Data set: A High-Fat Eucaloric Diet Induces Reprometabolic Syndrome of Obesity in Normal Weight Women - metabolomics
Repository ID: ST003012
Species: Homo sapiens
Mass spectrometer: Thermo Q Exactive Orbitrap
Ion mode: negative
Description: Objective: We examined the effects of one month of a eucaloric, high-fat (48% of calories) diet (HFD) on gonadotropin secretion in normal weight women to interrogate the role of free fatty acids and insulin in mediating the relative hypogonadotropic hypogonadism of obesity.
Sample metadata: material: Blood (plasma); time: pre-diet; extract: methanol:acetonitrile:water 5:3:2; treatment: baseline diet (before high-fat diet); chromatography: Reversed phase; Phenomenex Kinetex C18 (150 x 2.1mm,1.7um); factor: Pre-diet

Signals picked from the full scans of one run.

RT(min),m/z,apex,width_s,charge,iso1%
2.31,341.174,1.9e5,12,-,-
2.31,450.297,8.4e4,8,-,-
2.31,392.320,5.9e4,3,-,-
2.31,155.045,4.3e4,4,-,-
2.31,166.040,3.9e5,1,-,-
2.31,149.009,1.7e5,2,-,-
2.31,387.098,1.2e5,1,-,-
2.31,433.103,1.1e5,2,-,-
2.31,389.330,9.5e4,3,-,-
2.31,701.536,6.9e4,27,-,-
2.31,474.388,5.7e4,9,-,-
2.31,885.551,5.7e4,3,-,-
2.33,111.055,2.2e5,6,-,-
2.33,139.050,2.1e5,4,-,-
2.33,189.089,1.4e5,10,-,-
2.33,215.093,1.0e5,13,-,-
2.33,120.043,1.0e5,2,-,-
2.33,177.041,9.6e4,4,-,-
2.33,205.109,7.1e4,3,-,-
2.33,124.058,6.5e4,7,-,-
2.34,340.204,4.8e4,4,-,-
2.34,361.278,1.3e5,29,-,-
2.35,283.228,1.1e5,3,-,-
2.35,443.280,1.0e5,2,-,-
2.35,587.239,8.5e4,18,-,-
2.35,467.322,6.5e4,4,-,-
2.35,160.935,6.1e4,5,-,-
2.35,552.366,3.9e4,3,-,-
2.35,451.292,4.5e4,3,-,-
2.36,106.043,2.2e5,7,-,-
2.36,94.028,1.0e5,6,-,-
2.36,169.061,9.3e4,7,-,-
2.36,465.307,5.0e4,3,-,-
2.36,250.145,3.9e5,2,-,-
2.36,285.244,6.6e4,3,-,-
2.36,545.210,6.5e4,13,-,-
2.36,677.450,5.6e4,8,-,-
2.36,527.202,5.0e4,4,-,-
2.36,546.266,4.9e4,4,-,-
2.37,269.116,7.0e4,6,-,-
